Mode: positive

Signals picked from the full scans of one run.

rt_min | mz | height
1.29 | 135.950 | 4.1e0
1.29 | 358.956 | 4.1e0
1.30 | 136.065 | 2.4e1
1.30 | 157.019 | 1.4e1
1.30 | 163.104 | 8.1e0
1.30 | 138.058 | 5.1e0
1.30 | 131.926 | 3.0e0
1.31 | 263.019 | 2.9e1
1.31 | 115.042 | 1.6e1
1.31 | 459.218 | 1.0e1
1.31 | 241.969 | 7.5e0
1.31 | 109.031 | 7.1e0
1.31 | 162.084 | 6.1e0
1.32 | 143.035 | 1.2e1
1.34 | 130.968 | 2.5e1
1.34 | 604.036 | 4.1e0
1.36 | 158.966 | 2.9e1
1.37 | 113.966 | 2.8e1
1.37 | 143.963 | 1.5e1
1.38 | 149.055 | 5.1e0
1.40 | 139.997 | 7.1e0
1.40 | 138.046 | 4.1e0
1.41 | 104.052 | 2.1e1
1.41 | 453.970 | 1.9e1
1.41 | 175.031 | 1.3e1
1.43 | 419.958 | 2.5e1
1.44 | 163.101 | 3.0e0
1.45 | 276.976 | 3.0e0
1.45 | 183.965 | 3.0e0
1.46 | 465.971 | 9.8e0
1.47 | 285.936 | 6.1e0
1.48 | 141.021 | 3.2e1
1.49 | 201.960 | 2.5e1
1.49 | 130.055 | 1.6e1
1.50 | 227.019 | 3.1e1
1.50 | 186.954 | 8.1e0
1.51 | 114.974 | 7.5e0
1.51 | 143.036 | 4.2e1
1.51 | 405.984 | 4.1e1
1.51 | 125.027 | 2.7e1
